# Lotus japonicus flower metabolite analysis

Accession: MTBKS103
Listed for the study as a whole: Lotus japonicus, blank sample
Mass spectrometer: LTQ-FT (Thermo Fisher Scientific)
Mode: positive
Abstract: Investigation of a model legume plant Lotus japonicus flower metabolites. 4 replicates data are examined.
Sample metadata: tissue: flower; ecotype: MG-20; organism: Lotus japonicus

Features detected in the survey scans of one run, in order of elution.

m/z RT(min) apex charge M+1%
811.191 26.78 1.4e4 - -
597.171 26.79 1.6e4 - -
434.214 26.79 2.8e4 - -
411.138 26.80 3.8e4 - -
577.156 26.80 9.6e3 - -
303.156 26.80 6.8e3 - -
406.182 26.82 2.7e4 - -
207.160 26.83 3.5e4 - -
405.096 26.83 1.6e4 - -
876.259 26.84 1.6e4 - -
389.123 26.84 1.0e4 - -
349.182 26.85 4.8e4 - -
596.171 26.85 5.9e4 - -
420.223 26.85 1.7e4 - -
287.130 26.85 1.3e4 - -
389.156 26.85 1.2e4 - -
786.169 26.87 5.6e4 - -
596.152 26.87 8.7e3 - -
617.150 26.88 3.2e4 - -
527.282 26.88 5.5e4 1 27
611.235 26.88 4.1e4 1 35
544.309 26.88 3.7e4 - -
513.219 26.88 3.7e4 - -
530.245 26.88 2.4e4 - -
677.825 26.88 1.6e4 - -
546.256 26.89 1.8e4 - -
859.318 26.89 1.5e4 - -
787.171 26.90 1.9e4 - -
657.168 26.93 2.7e4 - -
580.154 26.93 1.3e4 - -
303.155 26.93 7.0e3 - -
305.158 26.95 3.7e4 - -
262.129 26.95 1.1e4 - -
327.153 26.96 1.9e4 - -
265.148 26.96 3.8e4 - -
579.151 26.96 3.6e4 - -
602.131 26.96 3.0e4 - -
577.157 26.96 1.2e4 - -
348.097 26.99 1.1e4 - -
618.153 26.99 6.1e3 - -
253.220 27.01 1.2e4 - -
596.153 27.01 7.4e3 - -
283.175 27.01 6.8e3 - -
282.155 27.03 1.9e4 - -
597.168 27.03 1.7e4 - -
329.236 27.03 5.6e3 - -
373.263 27.03 5.6e3 - -
642.224 27.04 9.7e3 - -
619.166 27.04 9.0e3 - -
327.202 27.04 7.8e3 - -
345.232 27.05 7.7e3 - -
322.295 27.06 1.0e4 - -
1189.322 27.06 5.9e3 - -
615.183 27.09 8.4e3 - -
250.209 27.10 1.9e4 - -
367.197 27.13 1.9e4 - -
389.179 27.13 1.1e4 - -
278.143 27.14 1.7e4 - -
239.149 27.14 1.1e4 - -
436.343 27.14 1.6e4 - -
613.159 27.14 1.2e4 - -
442.229 27.16 1.1e4 - -
345.232 27.16 8.5e3 - -
635.161 27.18 1.8e4 - -
329.237 27.18 1.2e4 - -
741.227 27.18 1.1e4 - -
618.152 27.18 6.5e3 - -
373.263 27.18 5.9e3 - -
207.160 27.19 4.1e4 - -
407.211 27.19 2.1e4 - -
250.209 27.21 6.0e3 - -
303.155 27.22 5.2e3 - -
253.220 27.23 1.2e4 - -
411.163 27.23 1.4e4 - -
434.239 27.23 8.4e3 - -
256.176 27.24 5.4e4 - -
305.157 27.24 5.4e3 - -
477.180 27.26 1.6e4 - -
380.192 27.27 3.9e4 - -
253.220 27.27 5.2e3 - -
373.262 27.28 1.2e4 - -
549.264 27.28 4.1e4 - -
309.202 27.28 3.8e4 - -
527.282 27.28 2.1e4 - -
611.268 27.28 1.2e4 - -
327.153 27.28 1.0e4 - -
611.234 27.29 1.3e4 - -
549.248 27.31 5.6e3 - -
658.172 27.32 1.2e4 - -
382.208 27.33 7.9e3 - -
657.168 27.34 4.4e4 - -
285.209 27.35 1.6e4 - -
803.226 27.37 1.3e4 - -
612.211 27.38 2.3e4 - -
801.188 27.38 2.1e4 - -
373.263 27.38 6.3e3 - -
579.173 27.38 4.2e3 - -
800.185 27.41 4.6e4 - -
403.158 27.41 1.2e4 - -
345.231 27.42 1.5e4 - -
322.295 27.42 9.6e3 - -
741.227 27.45 3.1e4 - -
253.220 27.45 7.6e3 - -
406.165 27.46 4.6e4 1 30
294.259 27.46 1.5e4 - -
565.157 27.46 4.7e3 - -
635.159 27.47 1.0e4 - -
301.205 27.47 5.7e3 - -
597.147 27.49 3.8e4 1 32
742.230 27.49 1.0e4 - -
207.158 27.51 5.5e4 - -
373.263 27.51 5.3e3 - -
486.219 27.53 1.6e4 - -
351.177 27.53 1.1e4 - -
285.210 27.56 1.9e4 - -
417.289 27.59 5.5e4 - -
372.231 27.60 4.0e4 - -
250.211 27.60 2.3e4 - -
804.230 27.60 8.2e3 - -
371.228 27.61 4.4e4 - -
393.210 27.61 3.2e4 - -
332.171 27.61 2.4e4 - -
330.155 27.61 1.4e4 - -
434.239 27.63 1.7e4 - -
803.226 27.63 1.5e4 - -
411.163 27.64 3.9e4 - -
390.258 27.65 2.6e4 - -
262.129 27.65 9.4e3 - -
406.200 27.65 2.0e4 - -
633.144 27.66 1.5e4 - -
372.232 27.68 4.2e4 - -
389.218 27.69 4.5e4 - -
535.055 27.72 3.1e4 - -
263.053 27.73 2.4e4 - -
503.117 27.73 2.4e4 - -
288.144 27.73 1.6e4 - -
390.219 27.74 3.9e4 - -
759.148 27.74 4.4e4 - -
738.227 27.74 1.3e4 - -
999.212 27.75 3.9e4 1 58
624.288 27.75 3.2e4 - -
367.197 27.75 1.4e4 - -
304.079 27.75 1.3e4 - -
380.076 27.75 1.1e4 - -
420.181 27.76 5.8e4 - -
760.150 27.77 1.9e4 - -
460.146 27.77 1.5e4 - -
616.147 27.77 1.4e4 - -
629.245 27.77 9.8e3 - -
1029.260 27.77 9.6e3 - -
253.221 27.79 1.1e4 - -
519.083 27.79 1.3e4 - -
329.237 27.79 7.1e3 - -
421.184 27.79 5.3e3 - -
884.244 27.79 4.9e3 - -
345.234 27.80 1.2e4 - -
627.158 27.80 5.6e4 1 25
280.558 27.80 7.6e3 - -
579.173 27.82 7.0e3 - -
389.179 27.83 4.9e4 - -
867.218 27.83 3.2e4 1 42
301.205 27.83 6.3e3 - -
366.051 27.83 4.7e3 - -
389.217 27.84 4.3e4 - -
1035.267 27.84 2.4e4 - -
285.211 27.87 7.9e3 - -
262.129 27.87 6.5e3 - -
249.206 27.88 6.5e4 - -
278.143 27.88 1.1e4 - -
416.275 27.90 4.3e4 - -
329.238 27.90 1.2e4 - -
818.277 27.93 5.4e4 1 41
361.187 27.93 3.3e4 - -
224.186 27.93 2.5e4 - -
792.694 27.94 4.3e4 - -
1178.304 27.94 3.3e4 2 124
447.112 27.96 2.1e4 - -
267.236 27.96 1.9e4 - -
253.221 27.96 1.0e4 - -
250.210 27.96 9.3e3 - -
796.204 27.97 5.4e4 - -
295.268 27.98 4.7e4 - -
278.143 28.00 1.2e4 - -
773.142 28.02 1.1e4 - -
1179.805 28.03 2.2e4 - -
797.207 28.03 1.7e4 - -
792.192 28.06 6.1e4 - -
262.129 28.06 7.7e3 - -
207.158 28.07 4.2e4 - -
858.176 28.08 9.8e3 - -
266.229 28.10 1.4e4 - -
611.164 28.10 1.0e4 - -
449.109 28.11 3.1e4 - -
793.195 28.11 2.8e4 - -
338.182 28.13 5.1e4 - -
291.087 28.13 4.0e4 - -
271.188 28.13 2.5e4 - -
389.258 28.13 1.1e4 - -
919.279 28.16 1.9e4 - -
797.207 28.16 1.3e4 - -
1228.422 28.16 1.0e4 - -
773.143 28.16 7.8e3 - -
456.209 28.17 5.9e4 - -
857.171 28.17 2.1e4 - -
423.181 28.18 5.5e4 1 16
358.226 28.21 1.1e4 - -
278.143 28.21 8.2e3 - -
305.158 28.23 1.5e4 - -
478.193 28.23 1.1e4 - -
627.158 28.24 1.2e4 - -
322.296 28.24 8.3e3 - -
261.131 28.25 4.9e3 - -
344.134 28.26 4.9e4 - -
239.149 28.26 6.4e3 - -
349.090 28.28 7.7e3 - -
264.145 28.31 1.1e4 - -
411.163 28.32 1.9e4 - -
434.239 28.32 1.2e4 - -
301.140 28.32 7.0e3 - -
278.143 28.33 6.9e3 - -
432.260 28.35 1.9e4 - -
753.170 28.35 8.3e3 - -
409.184 28.36 4.0e4 - -
753.333 28.37 2.5e4 1 45
790.427 28.37 2.1e4 - -
902.261 28.37 2.0e4 - -
391.285 28.39 1.6e4 - -
207.159 28.39 1.2e4 - -
756.309 28.40 3.5e4 - -
365.167 28.41 1.8e4 - -
1080.327 28.44 3.5e4 - -
374.146 28.45 4.1e4 - -
1096.298 28.45 2.1e4 - -
285.211 28.45 8.0e3 - -
721.270 28.46 3.9e4 - -
695.254 28.46 3.1e4 - -
750.178 28.46 1.2e4 - -
305.172 28.47 2.5e4 - -
321.119 28.47 4.1e4 - -
1059.406 28.47 2.7e4 - -
887.790 28.47 2.3e4 - -
294.260 28.47 1.7e4 - -
541.167 28.48 1.6e4 - -
371.115 28.49 5.2e4 - -
394.191 28.49 4.9e4 - -
714.228 28.49 4.6e4 2 68
733.201 28.49 3.5e4 - -
1061.856 28.50 1.9e4 - -
540.665 28.51 3.0e4 - -
436.343 28.51 1.2e4 - -
749.174 28.52 3.2e4 - -
386.086 28.52 2.3e4 - -
542.211 28.54 1.1e4 - -
975.315 28.56 5.0e4 1 46
285.209 28.57 8.3e3 - -
980.269 28.58 3.7e4 - -
1221.322 28.58 3.2e4 1 60
1243.305 28.60 1.6e4 - -
633.145 28.61 4.8e4 - -
902.260 28.61 4.1e4 - -
1238.353 28.61 1.4e4 - -
919.287 28.62 2.7e4 - -
757.222 28.62 1.1e4 - -
595.170 28.63 2.2e4 - -
366.084 28.63 1.0e4 - -
924.241 28.65 1.4e4 - -
436.230 28.65 6.8e3 - -
634.147 28.66 1.7e4 - -
773.217 28.66 7.9e3 - -
421.185 28.67 1.5e4 - -
278.144 28.67 1.2e4 - -
392.192 28.67 8.6e3 - -
344.134 28.69 1.3e4 - -
573.230 28.69 1.1e4 - -
207.160 28.70 5.7e4 - -
362.181 28.70 2.6e4 - -
603.241 28.70 7.9e3 - -
305.171 28.72 1.5e4 - -
889.264 28.72 1.6e4 1 50
250.209 28.74 8.4e3 - -
301.140 28.74 7.4e3 - -
239.149 28.74 5.2e3 - -
411.164 28.75 3.5e4 - -
773.217 28.75 9.1e3 - -
406.244 28.76 5.3e4 1 26
411.200 28.76 9.0e3 - -
434.239 28.79 5.8e3 - -
294.259 28.81 1.6e4 - -
329.236 28.81 6.6e3 - -
346.150 28.82 1.4e4 - -
520.276 28.82 8.5e3 - -
832.158 28.82 8.5e3 - -
278.144 28.83 2.6e4 - -
595.146 28.83 2.9e4 1 61
240.181 28.83 2.3e4 - -
481.099 28.85 1.2e4 - -
788.235 28.89 8.0e3 - -
253.220 28.89 7.5e3 - -
283.177 28.90 1.4e4 - -
867.220 28.90 3.6e4 1 43
372.205 28.90 9.0e3 - -
462.609 28.90 7.1e3 - -
579.173 28.90 5.9e3 - -
890.297 28.90 4.6e3 - -
787.232 28.92 2.1e4 - -
581.151 28.92 1.5e4 - -
611.162 28.93 5.3e4 1 28
404.228 28.93 1.4e4 - -
573.230 28.93 9.9e3 - -
334.142 28.93 8.5e3 - -
278.143 28.93 8.0e3 - -
856.290 28.94 2.7e4 1 46
332.098 28.94 1.2e4 - -
344.134 28.94 8.6e3 - -
271.190 29.00 3.2e4 - -
436.343 29.01 1.3e4 - -
889.265 29.01 8.7e3 - -
329.240 29.04 3.1e4 - -
387.202 29.04 2.5e4 - -
307.093 29.04 1.0e4 - -
393.187 29.04 7.8e3 - -
784.325 29.05 1.7e4 - -
262.129 29.05 1.4e4 - -
253.220 29.05 1.2e4 - -
570.220 29.07 2.8e4 - -
366.159 29.07 2.5e4 - -
303.127 29.07 9.2e3 - -
388.204 29.08 3.9e4 - -
603.243 29.08 1.9e4 - -
641.173 29.08 5.0e4 1 29
521.203 29.08 3.8e4 1 25
561.196 29.08 3.7e4 - -
307.079 29.08 2.7e4 - -
370.111 29.08 2.4e4 - -
348.129 29.09 1.6e4 - -
562.200 29.11 1.1e4 - -
579.172 29.11 6.4e3 - -
280.249 29.11 4.4e3 - -
250.210 29.12 1.5e4 - -
391.285 29.12 1.5e4 - -
345.231 29.14 7.4e3 - -
408.224 29.16 1.2e4 - -
780.210 29.21 5.3e4 - -
415.255 29.21 1.7e4 - -
266.229 29.21 1.2e4 - -
305.158 29.21 9.7e3 - -
776.198 29.22 5.0e4 2 82
252.217 29.23 5.5e4 - -
437.238 29.23 2.3e4 - -
462.225 29.24 3.2e4 - -
434.120 29.24 2.2e4 - -
784.185 29.26 1.3e4 - -
433.114 29.27 5.1e4 - -
777.201 29.27 2.9e4 - -
488.251 29.27 2.5e4 - -
1216.444 29.28 6.4e4 1 61
1155.316 29.28 2.5e4 - -
271.188 29.28 2.5e4 - -
465.175 29.30 3.9e4 - -
391.286 29.30 1.3e4 - -
1154.312 29.31 5.5e4 - -
859.257 29.31 2.5e4 - -
557.201 29.31 1.3e4 - -
1155.816 29.31 1.3e4 - -
439.115 29.32 2.2e4 - -
1221.394 29.32 8.0e3 - -
841.178 29.33 2.2e4 - -
279.155 29.33 1.8e4 - -
781.214 29.33 1.5e4 - -
1154.814 29.37 3.9e4 - -
765.745 29.37 1.4e4 - -
1155.315 29.38 2.5e4 - -
761.236 29.41 1.7e4 - -
372.260 29.41 1.7e4 - -
207.160 29.42 5.8e4 - -
595.169 29.43 3.1e4 - -
784.186 29.43 1.4e4 - -
301.140 29.43 1.0e4 - -
803.286 29.45 3.2e4 - -
765.245 29.48 1.6e4 - -
434.118 29.48 1.1e4 - -
774.251 29.50 2.0e4 - -
353.145 29.51 3.5e4 - -
375.127 29.51 1.4e4 - -
1126.395 29.52 2.5e4 1 53
256.175 29.53 4.8e4 - -
240.181 29.53 2.1e4 - -
279.155 29.53 1.1e4 - -
408.224 29.55 3.5e4 - -
1130.366 29.57 5.6e4 1 44
1135.322 29.58 2.5e4 - -
757.270 29.60 9.3e3 - -
268.175 29.61 1.9e4 - -
730.259 29.62 4.8e4 1 35
735.215 29.62 4.1e4 1 39
379.101 29.63 6.5e4 - -
557.200 29.63 3.0e4 - -
250.210 29.63 8.8e3 - -
240.180 29.66 5.9e4 - -
328.198 29.66 6.8e3 - -
